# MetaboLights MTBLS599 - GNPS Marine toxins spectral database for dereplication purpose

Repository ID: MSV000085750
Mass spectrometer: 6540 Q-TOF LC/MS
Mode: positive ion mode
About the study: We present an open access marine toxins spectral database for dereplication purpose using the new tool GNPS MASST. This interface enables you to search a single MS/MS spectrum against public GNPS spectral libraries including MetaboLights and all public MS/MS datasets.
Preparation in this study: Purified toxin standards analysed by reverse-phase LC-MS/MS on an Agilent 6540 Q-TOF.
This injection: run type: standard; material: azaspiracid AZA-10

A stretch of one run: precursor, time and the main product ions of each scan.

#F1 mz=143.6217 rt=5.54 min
60.043 18
62.929 89
64.927 40
65.038 15
67.054 70
69.069 30
70.065 49
71.048 16
71.085 33
73.028 24
77.038 51
79.054 29
81.070 33
83.085 18
85.100 14
87.043 34
88.076 13
89.059 100
90.976 16
91.054 44
93.070 26
95.085 31
105.069 16
107.085 24
109.101 19
123.082 12
123.115 12
133.086 20

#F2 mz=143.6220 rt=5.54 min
60.044 13
62.929 77
64.926 27
65.038 21
67.054 44
69.069 35
70.065 34
71.049 18
71.085 38
73.028 25
77.038 42
79.054 30
80.052 11
81.069 42
83.084 16
87.043 24
88.075 20
89.059 100
91.054 36
93.069 15
95.085 25
97.063 14
105.068 19
107.084 21
119.085 11
121.100 11
123.080 13
133.087 25

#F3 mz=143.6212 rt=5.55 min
62.929 79
64.927 34
65.038 13
67.054 41
69.069 37
70.065 35
71.048 24
71.085 35
73.028 23
77.038 40
79.054 31
80.052 12
81.069 28
83.085 14
87.043 27
88.075 13
89.059 100
91.054 31
93.069 26
95.084 25
97.065 11
101.059 10
105.069 16
107.085 15
109.100 22
119.085 15
121.099 11
133.086 20

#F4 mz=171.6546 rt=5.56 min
60.045 12
62.929 82
64.927 31
65.038 18
67.053 37
68.049 10
69.070 34
70.065 39
71.049 27
71.085 29
73.028 20
77.038 45
79.053 33
81.069 36
83.084 12
85.101 15
87.044 29
88.075 11
89.059 100
91.054 38
93.068 20
94.064 10
95.084 24
105.069 20
107.085 10
109.100 12
119.084 11
133.084 22

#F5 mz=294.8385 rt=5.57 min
62.928 70
64.927 35
65.038 19
67.054 42
69.070 30
70.065 31
71.049 18
71.085 28
73.028 24
77.038 35
79.054 24
81.070 31
83.085 20
85.101 15
87.044 27
88.075 12
89.059 100
90.976 12
91.053 32
93.069 11
95.084 21
97.064 11
105.068 18
107.084 11
109.100 21
123.080 12
133.085 20
227.199 12

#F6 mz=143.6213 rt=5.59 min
60.044 17
62.929 87
64.926 32
67.054 35
69.069 36
70.065 43
71.049 25
71.085 39
73.028 20
77.038 43
79.054 32
81.069 29
83.085 27
85.101 11
87.043 31
88.075 16
89.059 100
91.053 26
93.069 17
95.051 11
95.085 29
97.065 12
105.069 13
107.084 15
109.100 17
121.099 11
123.079 13
133.087 22

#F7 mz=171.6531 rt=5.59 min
60.044 12
62.928 69
64.927 28
65.038 18
67.054 49
69.069 38
70.065 42
71.049 18
71.085 30
73.028 23
77.038 45
79.054 27
81.069 39
83.084 16
85.100 14
87.043 30
88.075 22
89.059 100
90.976 12
91.053 31
93.070 21
94.064 11
95.084 39
97.064 15
105.069 15
107.084 11
119.085 12
133.086 23

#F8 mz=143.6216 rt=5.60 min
62.928 83
64.927 38
65.038 18
67.053 59
69.070 35
70.065 37
71.048 24
71.085 50
73.028 27
73.063 13
77.038 42
79.054 33
80.050 12
81.069 36
83.085 24
85.100 14
87.044 37
88.075 15
89.059 100
91.053 27
93.069 26
95.085 23
105.070 19
107.085 13
109.065 12
109.101 17
115.053 13
133.086 25

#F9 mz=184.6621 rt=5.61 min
62.928 80
64.927 41
65.039 19
67.053 36
69.069 32
70.064 35
71.049 26
71.085 34
73.027 20
73.064 13
77.038 42
79.054 25
80.053 12
81.069 38
83.085 15
85.100 15
87.044 33
88.075 13
89.059 100
91.054 35
93.068 18
95.085 28
105.069 20
107.085 14
109.101 15
119.085 14
121.099 14
133.085 21

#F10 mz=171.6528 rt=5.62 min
60.043 14
62.928 58
64.926 30
65.038 13
67.054 37
69.069 31
70.065 37
71.049 22
71.085 36
73.028 22
77.038 33
79.054 19
81.069 34
83.048 10
87.043 24
88.075 17
89.059 100
90.976 12
91.053 30
93.069 10
94.064 10
95.085 23
105.069 12
107.084 15
109.100 10
121.099 11
123.080 15
133.085 23

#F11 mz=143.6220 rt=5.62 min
60.044 15
62.928 84
64.927 25
65.038 14
67.054 39
69.069 39
70.065 48
71.048 14
71.085 38
73.028 26
73.064 14
77.038 40
79.054 33
81.069 36
83.085 14
85.100 15
87.045 18
88.075 24
89.059 100
91.054 42
93.069 29
95.085 28
101.059 12
105.068 14
107.085 16
109.101 14
123.080 13
133.086 22

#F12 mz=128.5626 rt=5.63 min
62.928 71
64.927 38
65.038 17
67.054 32
69.069 29
70.065 39
71.048 28
71.085 34
73.028 20
73.064 11
77.038 48
79.053 21
80.050 11
81.069 37
83.084 26
87.043 29
88.075 16
89.059 100
91.054 29
93.069 24
95.085 31
101.059 11
105.068 14
107.085 18
109.101 14
115.053 11
119.085 12
123.079 12

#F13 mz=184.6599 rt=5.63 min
62.929 84
64.927 37
65.038 18
67.054 41
69.069 31
70.065 38
71.049 16
71.086 29
73.027 17
77.038 43
79.054 27
80.050 14
81.069 33
83.085 22
87.044 28
88.075 14
89.059 100
90.975 14
91.053 27
93.069 19
95.084 26
97.064 13
105.068 13
107.083 15
109.101 13
119.084 13
123.082 14
133.085 26

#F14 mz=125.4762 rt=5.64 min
60.044 13
62.928 80
64.926 34
65.038 13
67.054 39
69.069 32
70.064 41
71.049 29
71.085 31
73.028 26
73.064 12
77.038 40
79.054 21
81.070 39
83.085 24
85.101 15
87.044 29
88.075 14
89.059 100
90.976 12
91.054 44
93.068 18
95.085 40
97.065 14
105.068 14
107.084 14
109.101 16
123.079 13

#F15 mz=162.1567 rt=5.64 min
60.045 14
62.928 77
64.927 31
67.054 41
69.069 29
70.065 39
71.048 24
71.085 40
73.028 20
77.038 52
79.053 26
81.069 43
83.085 25
85.100 15
87.044 39
88.075 18
89.059 100
91.054 38
93.070 15
95.084 27
97.064 14
101.059 14
105.068 15
107.083 16
109.101 18
119.082 13
123.079 14
133.087 15

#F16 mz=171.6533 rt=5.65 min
62.928 77
64.927 31
67.054 44
69.069 44
70.065 44
71.049 26
71.085 43
73.028 19
77.038 39
79.053 29
80.052 11
81.069 35
83.085 19
85.101 13
87.043 25
88.075 20
89.059 100
90.977 14
91.054 38
93.070 18
95.085 29
97.064 14
105.069 11
107.084 16
109.100 18
121.099 15
123.080 15
133.085 22

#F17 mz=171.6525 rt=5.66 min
62.928 83
64.927 35
65.038 17
67.054 35
69.033 14
69.070 42
70.064 28
71.049 24
71.085 43
73.028 28
73.064 18
77.038 37
79.053 25
81.069 26
83.085 21
87.044 38
88.075 24
89.059 100
91.054 41
93.069 16
95.085 24
97.064 14
105.069 16
107.085 21
109.100 17
119.084 16
121.099 14
133.085 28

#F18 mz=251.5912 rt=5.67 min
60.039 17
62.923 77
64.921 40
67.048 47
69.063 43
70.059 49
71.043 34
71.079 50
73.021 25
77.031 37
79.047 34
81.063 40
83.078 17
85.094 16
87.037 24
88.067 28
89.051 100
91.045 41
93.061 27
95.077 28
97.057 13
105.060 18
107.075 18
109.090 13
119.074 14
121.090 12
123.069 16
133.074 21

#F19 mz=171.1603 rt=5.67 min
60.045 18
60.081 11
62.928 69
64.926 19
65.038 17
67.054 41
69.069 27
70.065 51
71.049 26
71.085 42
73.027 17
77.038 42
79.054 21
81.069 36
83.085 16
85.100 12
87.043 20
88.075 23
89.059 100
91.054 35
93.069 15
95.085 30
101.059 11
105.068 12
109.100 18
119.084 14
123.079 14
133.085 22

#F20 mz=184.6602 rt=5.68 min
60.045 14
62.928 81
64.927 37
65.038 22
67.053 42
69.069 39
70.065 33
71.048 26
71.085 36
73.028 26
77.038 42
79.054 31
80.050 15
81.069 34
83.085 19
87.043 26
88.075 22
89.059 100
90.976 18
91.054 31
93.069 18
95.085 24
105.069 16
107.084 19
109.100 17
119.085 13
123.080 16
133.087 25

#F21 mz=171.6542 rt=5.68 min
60.044 21
62.929 80
64.926 37
65.038 20
67.054 61
69.069 46
70.065 39
71.048 30
71.085 43
73.028 28
73.065 17
77.038 67
79.053 36
80.051 13
81.069 33
83.051 15
83.085 16
87.044 39
88.075 24
89.059 100
91.053 51
93.069 24
95.085 42
105.068 16
107.084 16
109.101 15
123.079 14
133.085 26

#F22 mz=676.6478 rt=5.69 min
60.043 13
62.928 70
64.926 25
65.038 20
67.053 44
69.069 36
70.065 44
71.049 32
71.085 36
73.029 18
77.038 42
79.054 27
80.050 12
81.069 34
83.085 16
85.100 15
87.043 36
88.075 19
89.059 100
91.053 50
93.069 31
94.064 11
95.085 23
105.070 11
107.085 19
109.100 16
121.100 11
133.085 23

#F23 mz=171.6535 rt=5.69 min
60.044 14
62.928 67
64.926 31
65.038 16
67.054 37
69.069 29
70.065 45
71.048 25
71.085 31
73.028 22
77.038 39
79.054 30
81.069 25
83.085 18
85.101 15
87.043 34
88.074 17
89.059 100
90.976 12
91.054 58
93.069 25
95.085 26
97.100 11
105.068 13
107.084 15
109.100 22
119.086 13
133.085 21

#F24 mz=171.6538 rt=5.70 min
60.045 11
60.080 13
62.928 62
64.926 31
65.037 19
67.054 42
69.070 41
70.065 38
71.049 16
71.085 38
73.028 22
77.038 57
79.054 27
81.069 36
83.085 24
85.100 14
87.044 27
88.076 22
89.059 100
90.976 12
91.054 51
93.069 21
95.084 23
105.069 14
107.085 20
109.100 20
123.079 13
133.085 21

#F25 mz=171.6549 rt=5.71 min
60.081 13
62.928 62
64.927 26
65.038 25
67.054 39
69.069 23
70.065 39
71.049 31
71.085 40
73.028 18
77.038 38
79.054 26
80.050 13
81.069 30
83.084 17
85.100 13
87.044 22
88.076 17
89.059 100
91.054 67
93.070 21
95.085 23
97.063 12
105.069 12
107.085 13
109.101 21
123.080 12
133.085 22

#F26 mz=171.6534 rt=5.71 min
60.045 14
60.080 12
62.929 69
64.927 36
65.038 17
67.054 51
69.069 37
70.065 44
71.048 26
71.085 43
73.028 27
77.038 50
79.054 34
81.018 16
81.069 41
83.085 18
85.100 14
87.043 28
88.075 23
89.059 100
91.053 68
93.069 22
95.085 29
97.100 12
99.043 12
109.101 17
121.100 14
133.085 18

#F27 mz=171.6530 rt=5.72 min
60.044 11
60.080 14
62.928 69
64.927 27
65.038 33
67.054 52
69.070 37
70.065 39
71.049 26
71.085 50
73.028 27
77.038 60
79.053 29
80.051 12
81.069 39
83.085 23
85.100 22
87.043 23
88.075 20
89.059 100
91.054 83
93.069 20
95.085 38
105.068 13
107.085 26
109.101 25
123.080 17
133.086 26

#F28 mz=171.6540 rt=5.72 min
60.045 13
62.928 74
64.926 33
65.038 34
67.053 48
69.069 40
70.065 40
71.049 34
71.085 43
73.028 28
77.038 53
79.054 36
81.069 42
83.085 20
85.100 25
87.043 31
88.075 17
89.059 100
90.976 11
91.054 79
93.068 19
95.085 23
97.100 15
105.069 19
107.085 15
109.101 20
121.099 15
133.086 23

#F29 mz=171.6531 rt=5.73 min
60.080 15
62.929 66
64.927 28
65.038 17
67.054 61
69.070 43
70.065 34
71.048 25
71.085 68
73.028 20
77.038 58
79.053 40
80.050 14
81.069 41
83.085 25
85.101 21
87.043 32
88.075 25
89.059 100
91.053 66
93.069 18
95.085 46
97.101 16
105.069 13
107.084 14
109.101 27
119.085 12
133.086 29

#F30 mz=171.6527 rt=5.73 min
60.043 11
60.080 9
62.928 68
64.926 27
65.038 15
67.054 33
69.069 46
70.064 26
71.048 18
71.085 66
73.028 21
77.038 48
79.054 21
80.050 9
81.069 30
83.085 19
85.101 18
87.043 18
88.075 16
89.059 100
91.053 50
93.068 22
95.085 33
97.065 11
105.069 13
109.100 24
119.084 10
133.085 25
